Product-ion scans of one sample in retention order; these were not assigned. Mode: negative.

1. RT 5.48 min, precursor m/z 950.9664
- 786.9349 -- 100
- 141.0190 -- 60
- 868.9118 -- 60
- 704.9055 -- 45
- 657.0034 -- 30
- 825.4404 -- 30
- 891.4056 -- 30
- 387.0280 -- 15
- 410.9783 -- 15
- 458.0567 -- 15
- 540.0603 -- 15
- 574.9791 -- 15
- 622.8999 -- 15
- 623.0928 -- 15
- 705.9355 -- 15
- 705.9766 -- 15
- 786.8639 -- 15
- 786.9782 -- 15

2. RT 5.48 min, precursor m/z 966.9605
- 802.9440 -- 100
- 802.9680 -- 100
- 141.0156 -- 67
- 223.0198 -- 67
- 661.0543 -- 67
- 720.9781 -- 67
- 141.0290 -- 33
- 212.0532 -- 33
- 305.0161 -- 33
- 387.0197 -- 33
- 469.0292 -- 33
- 579.0599 -- 33
- 638.9267 -- 33
- 639.0652 -- 33
- 640.0638 -- 33
- 720.9253 -- 33
- 743.0617 -- 33
- 786.9112 -- 33

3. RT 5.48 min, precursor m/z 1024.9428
- 844.9482 -- 100
- 680.9528 -- 75
- 762.9302 -- 75
- 778.9888 -- 75
- 926.9854 -- 75
- 942.9943 -- 75
- 141.0156 -- 50
- 696.9852 -- 50
- 738.9957 -- 50
- 778.9103 -- 50
- 860.9073 -- 50
- 860.9238 -- 50
- 860.9650 -- 50
- 926.9426 -- 50
- 942.9252 -- 50
- 43.9202 -- 25
- 59.0142 -- 25
- 581.0328 -- 25

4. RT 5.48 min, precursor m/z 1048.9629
- 884.9482 -- 100
- 966.9500 -- 100
- 802.9440 -- 75
- 844.9564 -- 75
- 141.0156 -- 50
- 720.9404 -- 50
- 950.9374 -- 50
- 966.8800 -- 50
- 967.0155 -- 50
- 305.0235 -- 25
- 560.9849 -- 25
- 661.0363 -- 25
- 720.9668 -- 25
- 743.0425 -- 25
- 786.9191 -- 25
- 803.9318 -- 25
- 825.0247 -- 25
- 844.9196 -- 25

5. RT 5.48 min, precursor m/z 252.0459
- 88.0405 -- 100
- 59.0164 -- 15

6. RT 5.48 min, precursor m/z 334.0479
- 88.0405 -- 100
- 59.0164 -- 19
- 170.0436 -- 14
- 141.0174 -- 10

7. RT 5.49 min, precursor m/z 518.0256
- 170.0436 -- 100
- 141.0174 -- 94
- 190.0130 -- 33
- 108.0102 -- 9
- 59.0164 -- 7
- 88.0405 -- 7
- 171.0437 -- 5
- 272.0235 -- 5

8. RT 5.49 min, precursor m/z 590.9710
- 328.9867 -- 100
- 141.0191 -- 98
- 246.9823 -- 59
- 223.0178 -- 47
- 263.0124 -- 26
- 345.0120 -- 26
- 190.0149 -- 21
- 410.9729 -- 16
- 410.9843 -- 16
- 181.0109 -- 11
- 262.9919 -- 11
- 305.0287 -- 11
- 329.9840 -- 11
- 344.9911 -- 11
- 426.9752 -- 11
- 426.9984 -- 11
- 59.0153 -- 5
- 190.0226 -- 5

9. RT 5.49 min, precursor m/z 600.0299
- 141.0224 -- 100
- 190.0168 -- 56
- 223.0199 -- 56
- 305.0311 -- 25
- 354.0117 -- 16
- 246.9779 -- 12
- 272.0096 -- 12
- 328.9689 -- 12
- 328.9893 -- 12
- 352.9523 -- 8
- 410.9900 -- 8
- 435.9530 -- 8
- 108.0087 -- 4
- 142.0137 -- 4
- 329.9916 -- 4
- 344.9989 -- 4
- 354.0302 -- 4
- 354.9588 -- 4

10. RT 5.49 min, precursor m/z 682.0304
- 141.0191 -- 100
- 305.0237 -- 49
- 190.0168 -- 32
- 272.0165 -- 32
- 354.0249 -- 32
- 387.0283 -- 32
- 223.0157 -- 25
- 59.0153 -- 13
- 434.9385 -- 13
- 436.0175 -- 13
- 517.9498 -- 13
- 170.0381 -- 6
- 243.0826 -- 6
- 328.9765 -- 6
- 435.9325 -- 6
- 435.9530 -- 6

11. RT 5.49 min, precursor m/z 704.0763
- 212.0493 -- 100
- 376.0636 -- 55
- 294.0587 -- 51
- 305.0164 -- 43
- 141.0157 -- 35
- 458.0692 -- 35
- 130.0529 -- 21
- 212.0902 -- 14
- 223.0199 -- 14
- 272.0165 -- 14
- 294.0876 -- 14
- 387.0311 -- 14
- 540.0673 -- 14
- 540.8938 -- 14
- 170.0417 -- 7
- 190.0110 -- 7
- 223.0116 -- 7
- 252.0428 -- 7

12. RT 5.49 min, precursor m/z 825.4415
- 825.4411 -- 100
- 416.0504 -- 22
- 498.0586 -- 17
- 334.0472 -- 16
- 305.0164 -- 16
- 469.0235 -- 13
- 580.0650 -- 8
- 387.0283 -- 7
- 170.0417 -- 6
- 141.0157 -- 4
- 252.0518 -- 4
- 662.0524 -- 4
- 212.0452 -- 3
- 223.0199 -- 3
- 376.0554 -- 3
- 551.0059 -- 3
- 580.0921 -- 3
- 662.0849 -- 3

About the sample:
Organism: Homo sapiens
Acquired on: ABI Sciex 6600 TripleTOF
Preparation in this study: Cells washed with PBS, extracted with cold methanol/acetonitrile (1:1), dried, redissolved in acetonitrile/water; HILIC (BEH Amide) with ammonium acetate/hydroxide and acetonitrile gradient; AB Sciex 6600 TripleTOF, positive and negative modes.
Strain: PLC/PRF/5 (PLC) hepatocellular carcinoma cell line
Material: Cultured cells
Genotype: circLARP2 knockout
Sample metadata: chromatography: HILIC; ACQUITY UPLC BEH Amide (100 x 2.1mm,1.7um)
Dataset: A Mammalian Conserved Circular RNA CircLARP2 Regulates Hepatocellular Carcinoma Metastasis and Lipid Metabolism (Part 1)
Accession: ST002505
